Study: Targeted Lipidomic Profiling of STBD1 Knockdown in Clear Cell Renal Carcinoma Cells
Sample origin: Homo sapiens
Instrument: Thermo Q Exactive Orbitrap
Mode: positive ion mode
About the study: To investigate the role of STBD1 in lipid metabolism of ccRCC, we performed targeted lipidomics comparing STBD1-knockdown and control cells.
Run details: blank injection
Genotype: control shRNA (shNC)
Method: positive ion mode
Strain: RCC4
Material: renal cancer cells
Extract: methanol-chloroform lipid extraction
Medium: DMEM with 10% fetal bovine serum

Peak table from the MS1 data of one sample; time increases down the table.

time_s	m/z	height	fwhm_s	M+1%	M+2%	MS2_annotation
45	338.3414	4.9e5	6	-	-
45	239.2246	4.5e5	6	-	-
46	210.1334	9.4e6	5	-	-
46	202.1801	2.5e6	5	-	-
46	258.1099	2.1e6	7	-	-
46	204.1230	1.2e6	5	-	-	C9H18NO4+
46	232.1541	7.8e5	6	-	-	C11H22NO4+
46	246.2062	4.4e5	6	-	-
48	232.1154	4.3e6	4	-	-
48	280.0919	4.1e6	4	-	-
48	210.0500	2.8e6	4	-	-
48	217.1045	1.5e6	6	-	-
48	352.2316	8.7e5	6	-	-
48	216.9226	8.7e5	9	-	-
48	249.0608	7.1e5	6	-	-
48	226.0448	6.0e5	6	-	-
48	453.3434	4.8e5	7	-	-
49	306.2637	7.6e6	6	15	-
49	259.1514	7.1e6	6	-	-
49	245.1358	6.3e6	6	-	-
49	284.2194	3.2e6	4	-	-
49	328.2456	2.4e6	4	-	-
49	231.1201	2.2e6	6	-	-
49	201.1097	1.8e6	9	-	-
49	226.9513	1.7e6	6	-	-
49	321.1307	1.3e6	6	-	-
49	350.2900	9.2e5	6	-	-
49	243.1201	4.7e5	7	-	-
51	262.2375	2.2e7	7	-	-
51	215.1253	4.6e6	6	-	-
51	337.1045	1.2e6	6	-	-
52	261.1098	5.8e5	6	-	-
53	246.2425	6.8e7	8	15	-
53	290.2687	1.7e7	8	15	-
53	334.2949	4.3e6	8	-	-
56	488.3006	1.7e7	13	-	-	C28H42NO6+
56	446.2535	1.6e7	16	-	-	C25H36NO6+
56	393.2855	7.9e6	6	27	-
56	475.2880	7.5e6	16	23	-
58	453.1672	3.6e8	10	26	6
58	502.3161	5.2e7	13	-	-
58	846.4422	2.8e7	9	57	22
58	397.2008	2.3e7	10	31	-	C24H29O5+
58	295.1174	2.1e7	11	23	-	C15H19O6+
58	477.3799	2.1e7	8	25	-
58	867.3714	1.9e7	10	51	25
58	517.3353	1.2e7	13	-	-
58	376.2590	1.0e7	8	22	-
58	381.8319	4.8e6	10	-	-
58	463.3640	4.3e6	8	-	-
59	415.2112	1.5e9	10	26	4
59	432.2379	2.1e8	9	26	5
59	281.1381	5.9e7	10	16	-	C15H21O5+
59	414.2120	7.0e6	8	-	-
59	277.1069	3.1e6	13	-	-	C15H17O5+
60	458.2535	4.3e6	8	-	-
60	279.1224	3.1e6	11	-	-
60	399.1719	2.9e6	9	-	-
61	489.3041	5.4e6	14	-	-
61	457.1714	1.7e6	10	-	-
62	274.2737	3.9e8	9	17	2
62	318.3000	1.3e8	9	19	2
62	437.1932	4.9e7	13	29	5
62	516.3320	3.1e7	13	-	-	C30H46NO6+
62	362.3261	3.0e7	9	25	-
62	503.3195	1.7e7	11	16	-
62	851.3978	9.1e6	8	48	-
62	644.4521	8.3e6	6	33	-
62	701.0114	5.2e6	6	-	-
62	406.3524	4.8e6	9	-	-
62	518.3384	2.2e6	14	-	-
62	564.1934	1.8e6	5	-	-
63	474.2849	2.5e7	16	-	-	C27H40NO6+
63	459.2485	1.2e7	16	31	7
64	447.2567	4.8e6	14	-	-
64	473.2645	2.5e6	14	-	-
65	460.2689	1.9e7	16	27	-
65	340.2821	3.0e6	9	-	-
65	384.3083	2.5e6	8	-	-
65	429.2269	2.1e6	6	-	-
65	350.5963	1.5e6	5	-	-
65	294.3975	1.2e6	4	-	-
65	220.4105	1.2e6	4	-	-
65	258.2788	1.0e6	8	-	-	C16H36NO+
65	499.4871	9.8e5	4	-	-
66	230.2476	1.2e7	9	17	-
66	493.3746	7.0e5	6	-	-
68	290.2687	1.1e7	9	17	-
68	214.2526	3.2e6	7	-	-
68	286.3100	1.8e6	7	-	-
68	200.2370	1.3e6	6	-	-
69	304.2996	3.8e6	9	20	-
71	272.2580	7.1e6	7	16	-
71	256.2631	5.6e6	7	19	-
71	254.2475	1.5e6	6	-	-	C16H32NO+
73	390.3573	7.8e6	9	25	3
73	412.3394	1.6e6	10	31	-
73	434.3838	1.0e6	9	-	-
73	288.2530	4.4e5	10	-	-	C16H34NO3+
75	346.3313	3.8e7	9	22	3
75	290.2837	6.9e5	7	-	-
76	302.3051	1.5e8	9	20	2
78	368.3133	2.5e6	9	21	-
78	302.3231	1.1e6	9	-	-
78	302.2907	1.0e6	8	-	-
78	324.2870	7.9e5	9	23	-
78	346.3136	5.7e5	8	-	-
79	314.3414	7.0e5	11	31	-
81	258.2789	5.5e6	9	19	-
83	318.3001	3.1e6	8	19	2
83	242.2839	1.3e6	8	15	-
84	228.2684	6.9e5	10	20	-	C15H34N+
87	332.3309	8.7e5	10	25	-
87	339.2082	5.8e5	10	23	-
89	398.3628	5.7e5	11	26	-
91	354.3364	2.3e6	11	25	3	C22H44NO2+
91	300.2896	1.8e6	8	20	3
91	284.2946	9.9e5	8	19	-
99	418.3888	2.6e6	11	24	4
99	440.3710	7.9e5	11	31	-
100	374.3626	1.3e7	9	22	3
100	396.3447	1.4e6	9	21	-
102	330.3364	5.4e7	9	22	2
103	422.3601	1.1e6	11	24	-
103	466.3867	7.4e5	10	35	-
103	570.4577	5.3e5	13	33	-	C29H64NO9+
103	614.4837	4.8e5	14	35	-
105	342.3728	1.8e6	11	26	-
105	444.4046	1.7e6	11	27	5
106	400.3783	8.1e6	13	25	4
106	526.4313	5.1e5	13	35	-	C27H60NO8+
108	356.3519	3.3e7	11	24	3
108	286.3102	2.2e6	9	22	-
108	496.3396	2.1e6	11	26	5	LPC 16:0, C24H50NO7P [M+H]+
108	316.3089	7.3e5	13	37	-
110	531.2738	9.8e6	11	36	7
110	618.3790	2.4e6	11	31	8
110	548.3006	1.7e6	11	36	8
110	522.3554	1.3e6	16	24	5	LPC 18:1, C26H52NO7P [M+H]+
110	604.3631	8.8e5	11	36	10
110	590.3487	7.1e5	11	43	11
110	576.3333	5.0e5	13	45	13
110	575.3115	4.9e5	11	41	-
111	529.3992	3.9e7	11	28	5
111	528.3931	2.5e6	11	-	-
111	632.3945	1.6e6	13	46	12
111	567.3552	1.0e6	9	30	9
111	397.2007	7.5e5	11	30	-	C24H29O5+
113	551.3811	7.0e6	11	29	5
113	346.3314	1.1e6	9	24	-
113	589.3273	5.5e5	11	21	9
113	270.3151	5.4e5	9	28	-
113	550.3747	5.2e5	9	-	-
113	1079.7727	4.6e5	8	60	-
114	312.3258	5.7e5	18	24	-
116	487.3523	3.2e6	11	25	4
116	352.3208	5.6e5	14	22	-	C20H43NNaO2+
116	465.4528	4.9e5	13	38	-
116	376.3184	4.9e5	13	31	-
118	659.2872	1.3e6	11	42	8
118	738.4259	7.2e5	13	45	11
118	681.3430	5.0e5	13	-	-
118	374.3028	4.8e5	13	27	-
118	675.2613	4.8e5	11	39	15
118	696.3793	4.7e5	11	-	-
119	637.3056	3.9e6	13	34	8
119	654.3321	3.3e6	13	34	8
124	328.3210	7.3e5	8	20	-
137	446.4206	5.4e5	11	31	4
139	424.3761	5.5e5	11	26	4
140	402.3942	2.7e6	11	27	4
142	358.3679	1.4e7	11	24	3
152	524.3718	1.3e6	13	30	6	LPC 18:0, C26H54NO7P [M+H]+
153	354.3369	4.7e5	11	23	3	C22H44NO2+
155	376.3189	8.9e5	11	23	3
163	270.3157	6.2e5	10	20	2	C18H40N+
173	408.3086	2.2e6	11	27	4
173	228.1958	1.1e6	11	14	-	C13H26NO2+
173	250.1777	7.5e5	11	14	-
175	424.2825	6.1e5	11	23	7
190	228.1959	6.9e5	10	14	-	C13H26NO2+
190	408.3086	6.2e5	13	26	-
190	250.1777	5.0e5	11	13	-
193	413.3239	9.0e5	12	24	3
203	398.4361	5.4e5	13	29	5
245	558.4376	9.8e5	13	40	9
251	485.5044	1.5e6	13	33	6
251	786.4797	5.5e5	11	60	21
253	716.4013	1.6e6	13	49	16
256	721.3564	4.6e5	10	42	14
259	413.2663	2.5e6	11	27	4
259	391.2842	4.5e5	13	26	4
267	456.4414	3.7e6	11	31	5
272	453.2291	4.6e5	74	14	-
285	680.3850	1.1e6	13	29	8
285	652.3526	1.0e6	13	37	9
285	694.3995	5.0e5	13	42	13
286	684.3190	8.3e5	13	38	8
286	666.3721	6.9e5	13	43	11
288	621.3105	1.1e7	13	37	7
288	722.4308	7.3e6	13	45	12
288	643.2923	6.8e6	13	36	7
288	638.3371	5.0e6	13	35	8
288	708.4151	3.2e6	13	39	11
288	659.2662	1.4e6	13	33	10
288	665.3479	1.3e6	13	14	-
288	1263.5969	7.5e5	11	86	28
290	407.3855	4.8e5	8	22	-
298	473.3182	3.0e6	11	32	6
298	574.4389	1.3e6	11	40	7
298	495.3000	7.4e5	11	32	6
298	560.4232	6.4e5	11	37	9
331	487.3339	5.4e5	8	33	7
333	338.3417	5.5e6	6	25	3	C22H43NO [M+H]+
333	675.6766	7.3e5	6	48	12
338	528.4992	5.3e5	8	37	7
341	513.5360	1.3e6	8	35	6
349	939.5963	4.4e5	8	59	22
353	484.4728	4.6e6	8	33	6
364	484.4729	3.3e6	8	34	6
364	670.4684	7.3e5	8	48	11
389	691.3969	9.3e5	8	56	16
390	670.4678	1.9e7	6	44	11	C40H64NO7+
390	653.4413	9.9e6	6	47	10
390	740.5459	4.8e6	6	52	15
390	754.5616	4.1e6	6	54	13
390	726.5303	1.7e6	6	47	13
390	711.4944	1.5e6	10	15	-
390	712.5170	1.2e6	6	52	15
390	697.4787	1.2e6	8	21	-
390	675.4230	1.0e6	8	43	10
390	698.4992	7.8e5	6	63	11
390	684.4834	6.0e5	8	46	13
392	556.5303	8.2e5	8	37	6
394	475.2975	1.3e6	6	33	5
394	632.4806	8.3e5	6	44	12
410	675.5445	6.2e5	10	42	9	C37H75N2O6P [M+H]+
413	541.5674	6.4e5	8	41	9
417	556.5305	3.4e6	6	39	8
417	578.5125	7.8e5	6	38	7
420	678.5073	1.1e6	13	42	9	C36H72NO8P [M+H]+
421	445.1204	1.3e6	10	38	22
421	462.1468	1.2e6	10	36	21
423	701.5597	9.6e5	10	41	11	SM 34:2;O2, C39H77N2O6P [M+H]+
425	504.4391	6.2e5	8	44	9
433	625.5194	7.0e5	9	44	11
434	512.5041	4.4e7	8	35	6
434	534.4859	1.3e6	8	31	7
434	704.5227	8.4e5	16	43	13	C38H74NO8P [M+H]+
436	698.4993	6.2e5	8	50	-
441	858.4831	5.3e5	8	62	29
452	570.5480	9.6e5	8	37	9
460	780.5541	1.1e6	11	47	12	C44H78NO8P [M+H]+
463	698.4991	1.2e7	8	48	12
463	681.4724	5.7e6	8	47	13
463	768.5773	3.8e6	6	50	15
463	782.5931	3.3e6	6	55	14
463	739.5256	1.4e6	8	21	-
463	754.5618	1.3e6	8	75	-
463	725.5098	8.5e5	8	23	-
463	740.5475	8.0e5	6	53	-
463	703.4541	6.6e5	8	50	13
463	719.4283	5.1e5	8	57	12
463	726.5307	4.7e5	6	52	-
465	584.5614	6.3e5	8	39	10
470	1024.6780	4.9e5	7	64	25
471	1046.6600	7.7e5	6	59	16
473	570.5474	9.6e6	8	42	8
473	764.5434	2.2e6	8	42	11
473	759.5878	2.0e6	8	47	12
473	742.5611	1.8e6	8	40	-
473	715.5823	1.7e6	6	43	10
473	786.5254	9.8e5	10	50	12
475	708.5385	7.0e5	7	44	11
475	569.5415	6.4e5	8	-	-
484	764.5211	7.4e5	11	60	25	C43H75NO8P+
484	569.5981	5.0e5	8	34	-
486	725.5564	1.2e7	6	43	9
486	862.6250	1.0e7	6	49	14
486	577.5192	6.2e6	8	44	11	DG 34:1, C37H70O5 [M+H-H2O]+
486	884.6072	2.7e6	6	57	18
486	844.6144	2.4e6	6	49	-
486	520.5090	2.3e6	6	34	-
486	744.5534	1.1e6	9	42	-	C41H79NO8P+
486	828.5515	9.9e5	9	66	-	C46H80NO8P [M+Na]+
486	376.3953	9.8e5	6	-	-
486	703.5111	8.3e5	8	35	-
486	339.2892	8.0e5	11	28	-	C21H39O3+
486	793.5442	7.4e5	8	-	-
486	538.5196	6.9e5	6	40	-	Cer 34:1;O2, C34H67NO3 [M+H]+
486	730.5375	6.6e5	11	47	-	C40H77NO8P+
486	741.5294	6.3e5	9	29	-
486	703.6259	5.7e5	8	-	-
487	703.5748	1.1e8	9	44	10
487	806.5694	9.9e6	9	52	-	C46H81NO8P+
487	854.5719	8.8e5	12	54	21	C48H82NO8P [M+Na]+
487	702.5737	5.8e5	6	-	-
487	859.5307	5.3e5	9	-	-
489	756.5541	1.5e6	11	40	18
489	764.5583	1.3e6	8	46	-	PC O-36:6, C44H78NO7P [M+H]+
489	379.3541	1.0e6	8	-	-
491	832.5851	6.4e6	9	50	16	C48H82NO8P [M+H]+
491	836.5437	3.4e6	9	62	21	PS 40:6, C46H78NO10P [M+H]+
491	782.5692	2.6e6	11	41	15
491	770.5694	9.6e5	9	61	-	C43H80NO8P [M+H]+
491	338.3414	6.1e5	16	-	-
491	885.5461	5.9e5	8	37	-
492	738.6468	1.0e8	8	48	12
492	706.5379	3.9e7	8	45	11	C38H77NO8P+
492	603.5348	5.8e6	8	42	9	C39H71O4+
492	887.5649	4.1e6	8	58	19
492	880.5913	1.3e6	8	43	-
492	863.5649	1.3e6	8	62	20
492	369.3514	1.1e6	8	31	-
494	760.6286	1.6e7	8	44	11
494	627.5348	1.4e7	6	45	10
494	904.5910	4.5e6	6	55	21
494	737.6411	4.4e6	8	-	-
494	728.5200	4.0e6	9	42	-
494	909.5461	1.0e6	8	51	13
494	776.6044	8.0e5	6	42	13
494	759.6220	7.6e5	8	-	-
495	653.5504	8.0e5	8	64	-
495	828.6158	7.0e5	11	44	-
497	539.5139	8.0e5	6	-	-
497	499.5214	6.3e5	8	34	-
500	536.1655	1.7e7	8	47	31
500	584.5614	4.3e6	8	36	9
500	532.4703	7.8e5	6	44	-
500	492.4775	5.0e5	6	40	-	Cer 32:1;O2, C32H63NO3 [M+H-H2O]+
501	732.5537	2.0e7	18	43	12
501	754.5356	5.2e6	16	46	12
501	766.5740	1.1e6	13	45	13	PC O-36:5, C44H80NO7P [M+H]+
501	822.5231	9.0e5	13	41	13
503	466.5347	6.9e5	6	38	8
503	762.5278	4.7e5	11	50	95
506	782.5692	4.6e6	10	51	-
506	722.5125	2.9e6	8	48	13
506	804.5516	1.3e6	8	48	-
506	586.4384	1.2e6	6	43	-
506	687.5589	1.2e6	6	43	-
506	577.5191	8.1e5	8	40	-
506	673.5431	5.4e5	6	42	-
506	744.4936	4.8e5	8	49	13	C41H72NNaO7P+
508	830.5673	1.4e6	11	52	-
508	790.5383	8.7e5	10	48	19
508	792.5894	6.0e5	13	55	14	PC O-38:6, C46H82NO7P [M+H]+
508	788.5471	5.3e5	26	-	-	C42H78NO10P [M+H]+
509	808.5852	5.0e6	11	52	15
509	558.4859	9.3e5	8	42	-
509	518.4934	6.3e5	8	42	-
509	1454.1025	4.4e5	8	81	44
511	722.5540	1.4e7	8	44	10
511	700.5724	4.8e6	6	45	12	HexCer 34:1;O2, C40H77NO8 [M+H]+
511	682.5617	2.6e6	6	44	10
511	520.5093	8.8e5	6	28	-
511	738.5279	7.3e5	8	48	-
511	748.5271	6.9e5	8	46	-
511	1422.1201	6.0e5	6	94	-
511	864.6411	4.6e5	8	61	-
513	705.5906	9.9e6	8	45	9	C39H82N2O6P+
513	834.6010	1.4e6	11	60	19	PC 40:6, C48H84NO8P [M+H]+
514	727.5725	4.1e6	10	41	10
514	790.5756	5.0e5	10	53	-	PC O-38:7, C46H80NO7P [M+H]+
516	758.5694	1.5e7	19	47	13	C42H81NO8P+
516	780.5514	4.0e6	21	48	-	C42H80NO8P [M+Na]+
516	848.5391	5.7e5	22	48	16
519	540.5352	4.0e7	10	38	7
519	562.5173	5.7e5	8	48	-
521	629.5504	1.4e6	8	44	9
521	740.5228	6.5e5	6	44	-
521	889.5800	4.4e5	8	53	14
522	784.5849	8.9e6	20	50	13
522	806.5671	2.8e6	11	51	-
522	874.5546	5.1e5	10	52	14
524	605.3158	2.1e6	8	34	7
524	716.5228	9.4e5	14	40	11	C39H75NO8P+
524	643.2927	5.1e5	7	34	-
525	766.5382	1.6e6	9	53	-
527	814.5683	5.5e5	17	47	-
529	792.5917	1.9e6	15	49	-	PC O-38:6, C46H82NO7P [M+H]+
529	720.5538	1.6e6	11	47	-	PC 31:0, C39H78NO8P [M+H]+
529	690.5435	9.2e5	12	49	-	PC O-30:1, C38H76NO7P [M+H]+
530	1528.2025	2.9e6	8	74	42
530	818.6034	1.1e6	9	48	-	PC O-40:7, C48H84NO7P [M+H]+
530	844.5870	9.8e5	19	27	-
530	776.0980	8.0e5	15	26	-
532	775.5949	3.2e7	14	45	11
532	1506.2199	9.0e6	8	82	40
532	753.5570	2.0e6	9	40	-
532	791.5684	1.8e6	15	-	-
532	1151.8988	1.5e6	8	101	-
532	1505.2138	1.1e6	6	-	-
532	1528.7024	5.5e5	8	-	-
533	753.6133	3.6e8	9	45	12
533	513.5371	7.9e7	6	37	7
533	531.5477	4.3e7	7	36	7
533	752.6074	2.5e7	9	-	-
533	1194.8184	9.3e6	6	85	35
533	748.5279	5.4e6	7	44	13
